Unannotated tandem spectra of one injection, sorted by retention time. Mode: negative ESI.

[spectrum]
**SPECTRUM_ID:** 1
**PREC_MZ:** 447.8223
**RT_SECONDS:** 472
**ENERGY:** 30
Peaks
(280.2366 100)
(279.2328 24)

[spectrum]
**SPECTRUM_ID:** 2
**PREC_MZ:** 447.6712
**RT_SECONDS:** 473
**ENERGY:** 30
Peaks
(279.2332 100)
(280.2361 11)

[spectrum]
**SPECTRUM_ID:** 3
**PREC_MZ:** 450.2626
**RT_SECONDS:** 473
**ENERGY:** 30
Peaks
(280.2365 100)
(282.2416 71)
(281.2391 29)
(279.2322 17)

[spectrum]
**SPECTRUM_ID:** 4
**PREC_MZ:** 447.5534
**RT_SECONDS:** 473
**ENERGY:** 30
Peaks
(279.2332 100)

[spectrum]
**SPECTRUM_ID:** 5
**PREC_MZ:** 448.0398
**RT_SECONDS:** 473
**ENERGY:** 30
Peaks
(280.2366 100)
(279.2332 24)

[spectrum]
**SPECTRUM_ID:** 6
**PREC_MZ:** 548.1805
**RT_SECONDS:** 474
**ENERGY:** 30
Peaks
(380.2885 100)
(194.9122 82)
(548.1813 65)
(164.9051 61)
(178.8840 58)
(193.9072 55)
(167.0110 31)
(267.9392 30)
(165.9053 29)
(179.8844 28)
(530.1714 25)
(210.9104 24)
(512.1595 21)
(250.9410 21)
(379.2871 19)
(500.1566 19)
(178.9207 17)
(266.9366 17)

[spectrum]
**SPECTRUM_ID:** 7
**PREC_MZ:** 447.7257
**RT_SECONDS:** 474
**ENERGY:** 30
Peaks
(280.2367 100)
(279.2330 90)
(280.3327 4)
(185.0221 3)

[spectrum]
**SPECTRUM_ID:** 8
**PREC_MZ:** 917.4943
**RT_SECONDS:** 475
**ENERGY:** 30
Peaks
(447.2527 100)
(279.2336 63)
(917.4952 50)

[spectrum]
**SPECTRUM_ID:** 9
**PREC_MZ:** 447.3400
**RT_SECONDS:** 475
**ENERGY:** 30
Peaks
(279.2332 100)

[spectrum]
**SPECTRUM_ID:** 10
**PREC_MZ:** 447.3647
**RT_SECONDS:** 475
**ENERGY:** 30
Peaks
(279.2332 100)

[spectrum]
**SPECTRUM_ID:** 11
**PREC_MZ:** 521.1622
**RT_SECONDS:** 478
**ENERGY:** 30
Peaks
(164.9050 100)
(193.9082 98)
(250.9418 91)
(178.8846 63)
(194.9155 53)
(210.9100 38)
(206.9142 31)
(178.9217 29)
(236.9272 28)
(521.1639 28)
(266.9344 27)
(163.8960 21)
(347.9724 20)
(267.9430 19)
(248.9252 18)
(177.9105 18)
(353.1425 17)
(235.9183 17)

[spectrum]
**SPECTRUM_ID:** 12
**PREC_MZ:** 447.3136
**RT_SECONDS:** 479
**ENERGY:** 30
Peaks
(279.2333 100)
(167.0112 3)

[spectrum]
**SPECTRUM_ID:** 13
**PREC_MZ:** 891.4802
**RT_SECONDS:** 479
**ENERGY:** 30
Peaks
(447.2526 100)
(891.4781 83)
(279.2336 71)
(421.2363 70)
(185.0226 42)
(253.2178 21)
(447.6549 4)
(278.8719 3)

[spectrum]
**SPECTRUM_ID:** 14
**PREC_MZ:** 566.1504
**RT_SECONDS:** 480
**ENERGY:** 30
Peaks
(193.9081 100)
(530.1786 91)
(194.9152 52)
(250.9418 42)
(249.9343 40)
(177.9133 28)
(219.9260 24)
(163.8988 23)
(164.9077 18)
(251.9464 15)
(441.1502 15)

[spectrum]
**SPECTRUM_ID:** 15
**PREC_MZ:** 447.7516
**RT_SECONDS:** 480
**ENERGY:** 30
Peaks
(280.2364 100)
(279.2331 39)
(167.0113 4)
(280.3409 4)

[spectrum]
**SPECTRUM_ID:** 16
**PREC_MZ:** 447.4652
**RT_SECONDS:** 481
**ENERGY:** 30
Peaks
(279.2332 100)
(167.0113 5)

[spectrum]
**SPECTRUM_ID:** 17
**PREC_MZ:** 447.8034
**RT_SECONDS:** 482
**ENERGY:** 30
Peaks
(280.2367 100)
(279.2330 28)
(167.0115 5)

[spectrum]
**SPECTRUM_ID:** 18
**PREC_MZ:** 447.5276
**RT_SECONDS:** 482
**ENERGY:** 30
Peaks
(279.2333 100)
(167.0111 5)

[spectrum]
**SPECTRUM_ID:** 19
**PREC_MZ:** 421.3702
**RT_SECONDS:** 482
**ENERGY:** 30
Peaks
(185.0220 100)
(110.9849 44)
(167.0112 12)
(152.9956 10)
(253.2172 8)

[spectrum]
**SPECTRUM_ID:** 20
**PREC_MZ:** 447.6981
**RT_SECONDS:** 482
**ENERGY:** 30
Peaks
(279.2330 100)
(280.2364 37)
(167.0113 7)
(279.3371 5)
(110.9851 3)

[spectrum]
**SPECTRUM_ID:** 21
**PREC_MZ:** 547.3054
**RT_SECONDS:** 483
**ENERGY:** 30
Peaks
(379.2863 100)
(164.9050 80)
(193.9083 75)
(194.9157 40)
(167.0121 21)
(178.8846 20)
(250.9429 18)
(266.9377 18)
(178.9205 15)
(249.9358 14)
(529.1685 13)
(511.1569 13)
(163.8976 11)
(110.9853 10)
(279.2323 9)
(472.0961 9)
(347.2625 9)
(499.1566 8)

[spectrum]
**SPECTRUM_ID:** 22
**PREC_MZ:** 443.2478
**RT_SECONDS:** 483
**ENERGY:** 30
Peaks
(359.1541 100)
(427.2177 42)

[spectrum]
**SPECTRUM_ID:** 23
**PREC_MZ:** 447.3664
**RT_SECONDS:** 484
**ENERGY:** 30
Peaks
(279.2332 100)
(167.0112 6)

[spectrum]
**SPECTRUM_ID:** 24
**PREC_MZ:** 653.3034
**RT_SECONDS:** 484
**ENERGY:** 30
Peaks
(653.3035 100)
(285.1268 13)
(447.1365 8)
(393.7933 2)
(447.2544 2)

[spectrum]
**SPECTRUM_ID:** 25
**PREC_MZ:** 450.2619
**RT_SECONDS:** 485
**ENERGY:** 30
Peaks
(280.2381 100)
(282.2421 85)
(281.2425 33)
(279.2351 18)

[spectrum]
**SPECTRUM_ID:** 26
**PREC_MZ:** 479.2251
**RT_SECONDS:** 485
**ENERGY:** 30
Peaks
(185.0222 100)
(253.2160 29)

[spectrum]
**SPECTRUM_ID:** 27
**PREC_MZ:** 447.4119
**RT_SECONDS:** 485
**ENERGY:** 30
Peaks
(279.2333 100)
(167.0114 6)

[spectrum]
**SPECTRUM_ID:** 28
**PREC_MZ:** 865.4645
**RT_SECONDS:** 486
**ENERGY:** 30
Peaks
(421.2372 100)
(185.0227 53)
(865.4664 36)
(253.2191 24)
(422.0245 7)
(422.5145 5)

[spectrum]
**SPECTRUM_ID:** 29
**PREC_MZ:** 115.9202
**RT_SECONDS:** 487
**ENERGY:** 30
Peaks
(100.3439 100)

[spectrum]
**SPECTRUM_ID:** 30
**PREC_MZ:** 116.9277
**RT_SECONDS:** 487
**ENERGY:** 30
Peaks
(100.9254 100)

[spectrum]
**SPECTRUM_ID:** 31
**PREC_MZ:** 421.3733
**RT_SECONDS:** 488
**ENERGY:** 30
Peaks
(185.0220 100)
(110.9848 41)
(167.0111 16)
(253.2175 10)
(152.9955 9)

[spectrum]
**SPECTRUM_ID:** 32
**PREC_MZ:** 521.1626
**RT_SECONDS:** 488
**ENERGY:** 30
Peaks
(164.9045 100)
(194.9144 73)
(193.9070 57)
(250.9412 46)
(521.1632 27)
(116.9285 24)
(249.9341 23)
(178.9207 21)
(236.9261 20)
(164.9930 15)
(248.9283 14)
(178.8828 13)
(266.9360 12)
(206.9138 11)
(503.1448 10)
(309.1546 10)

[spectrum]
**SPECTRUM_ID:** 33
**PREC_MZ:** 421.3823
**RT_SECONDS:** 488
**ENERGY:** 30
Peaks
(185.0219 100)
(110.9850 46)
(167.0113 14)
(253.2177 9)
(152.9956 8)

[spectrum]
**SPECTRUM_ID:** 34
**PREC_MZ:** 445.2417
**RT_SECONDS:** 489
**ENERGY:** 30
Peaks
(361.1534 100)
(277.2166 77)
(429.2178 58)

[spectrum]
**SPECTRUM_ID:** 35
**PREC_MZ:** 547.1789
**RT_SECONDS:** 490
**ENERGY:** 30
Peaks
(379.2861 100)
(193.9067 67)
(164.9043 61)
(194.9162 48)
(547.1754 28)
(178.8832 21)
(167.0125 18)
(177.9124 15)
(219.9256 15)
(178.9201 12)
(250.9426 12)
(100.9336 11)
(164.9954 9)
(249.9343 9)
(202.9261 6)

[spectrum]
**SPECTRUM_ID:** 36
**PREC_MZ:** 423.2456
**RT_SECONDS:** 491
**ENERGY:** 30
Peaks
(255.2336 100)
(185.0225 18)
(187.0254 14)
(110.9858 12)
(186.0242 10)
(167.0100 3)

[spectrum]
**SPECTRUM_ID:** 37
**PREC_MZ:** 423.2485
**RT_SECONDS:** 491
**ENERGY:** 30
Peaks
(255.2328 100)
(185.0223 9)
(110.9848 5)
(187.0260 4)
(186.0255 4)

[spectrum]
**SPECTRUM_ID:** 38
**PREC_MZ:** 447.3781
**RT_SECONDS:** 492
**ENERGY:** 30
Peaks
(279.2332 100)
(167.0114 6)
(279.3391 5)
(110.9847 3)

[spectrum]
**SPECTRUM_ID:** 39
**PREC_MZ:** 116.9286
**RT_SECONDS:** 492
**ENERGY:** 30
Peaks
(100.9243 100)

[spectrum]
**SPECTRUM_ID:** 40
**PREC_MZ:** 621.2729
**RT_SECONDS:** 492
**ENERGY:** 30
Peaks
(513.2335 100)
(530.2305 80)
(545.2579 72)
(168.7919 8)

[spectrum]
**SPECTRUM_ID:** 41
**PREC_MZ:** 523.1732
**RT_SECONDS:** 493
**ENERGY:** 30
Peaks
(266.9377 100)
(178.8829 94)
(193.9067 72)
(194.9149 72)
(164.9052 56)

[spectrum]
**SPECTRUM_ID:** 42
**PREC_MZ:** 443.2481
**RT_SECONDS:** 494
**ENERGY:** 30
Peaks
(359.1540 100)
(427.2161 55)
(427.1204 3)

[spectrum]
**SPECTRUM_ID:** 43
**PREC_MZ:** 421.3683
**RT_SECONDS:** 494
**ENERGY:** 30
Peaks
(185.0218 100)
(110.9849 40)
(167.0115 15)
(152.9952 11)
(253.2178 10)

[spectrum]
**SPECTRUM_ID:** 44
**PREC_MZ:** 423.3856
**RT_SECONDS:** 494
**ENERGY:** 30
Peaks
(255.2332 100)

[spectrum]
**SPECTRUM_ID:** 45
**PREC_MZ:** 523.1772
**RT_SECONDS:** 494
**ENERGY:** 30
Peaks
(164.9056 100)
(193.9079 77)
(523.1755 61)
(194.9141 60)
(178.8830 51)
(266.9345 29)

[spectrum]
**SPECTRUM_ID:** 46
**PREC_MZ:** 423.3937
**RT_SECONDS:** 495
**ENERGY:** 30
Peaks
(255.2332 100)

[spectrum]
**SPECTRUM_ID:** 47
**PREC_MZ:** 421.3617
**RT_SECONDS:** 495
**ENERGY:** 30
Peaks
(185.0223 100)
(110.9850 37)
(167.0113 17)
(253.2175 9)
(152.9951 8)

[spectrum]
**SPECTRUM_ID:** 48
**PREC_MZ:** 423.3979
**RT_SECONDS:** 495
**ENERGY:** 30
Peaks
(255.2331 100)

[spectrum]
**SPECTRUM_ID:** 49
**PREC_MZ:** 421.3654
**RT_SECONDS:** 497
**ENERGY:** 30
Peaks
(185.0220 100)
(110.9850 41)
(167.0111 16)
(253.2169 10)
(152.9951 10)

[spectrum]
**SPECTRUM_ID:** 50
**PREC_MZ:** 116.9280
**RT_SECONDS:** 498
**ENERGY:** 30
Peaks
(100.9272 100)

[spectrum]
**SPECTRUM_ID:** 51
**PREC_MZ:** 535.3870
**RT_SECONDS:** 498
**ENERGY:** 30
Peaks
(489.3803 100)

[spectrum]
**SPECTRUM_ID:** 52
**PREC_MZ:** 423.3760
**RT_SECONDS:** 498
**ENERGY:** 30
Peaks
(255.2330 100)

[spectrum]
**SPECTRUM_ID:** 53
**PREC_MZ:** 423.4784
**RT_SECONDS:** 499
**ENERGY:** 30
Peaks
(255.2330 100)

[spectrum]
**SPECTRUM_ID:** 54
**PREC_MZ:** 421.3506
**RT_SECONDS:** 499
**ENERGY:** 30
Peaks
(185.0215 100)
(110.9850 41)
(167.0118 16)
(152.9940 12)
(253.2174 10)

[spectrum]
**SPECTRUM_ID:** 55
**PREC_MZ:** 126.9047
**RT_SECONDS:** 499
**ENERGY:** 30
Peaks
(126.9041 100)

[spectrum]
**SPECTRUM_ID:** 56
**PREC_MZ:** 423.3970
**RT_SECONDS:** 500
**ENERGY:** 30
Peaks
(255.2331 100)

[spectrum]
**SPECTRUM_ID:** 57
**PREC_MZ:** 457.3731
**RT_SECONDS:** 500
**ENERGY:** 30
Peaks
(385.3152 100)
(457.3733 57)
(313.2568 18)

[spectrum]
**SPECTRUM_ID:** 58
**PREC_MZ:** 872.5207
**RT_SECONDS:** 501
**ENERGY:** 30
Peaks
(130.9440 100)
(100.9325 52)

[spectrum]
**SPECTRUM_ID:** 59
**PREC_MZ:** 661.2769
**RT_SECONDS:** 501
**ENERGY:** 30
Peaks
(171.0069 100)
(152.9951 84)
(255.2333 84)
(433.2364 41)
(661.2772 33)
(279.2344 28)

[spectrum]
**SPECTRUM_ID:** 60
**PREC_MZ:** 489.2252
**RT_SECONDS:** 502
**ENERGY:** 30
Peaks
(185.0222 100)
(359.1558 32)

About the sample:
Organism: Ipomoea batatas
Instrument: Shimadzu LCMS-9030
Preparation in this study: Leaves ground in liquid nitrogen, extracted with 80% ice-cold methanol, sonicated, centrifuged, filtered (0.22 µm). Reversed-phase C18 UHPLC, Shimadzu LCMS-9030 qTOF, negative mode.
Method: reversed-phase C18, negative mode, Shimadzu LCMS-9030 qTOF
Material: leaves
Extract: 80% methanol
Strain: Jane
Study: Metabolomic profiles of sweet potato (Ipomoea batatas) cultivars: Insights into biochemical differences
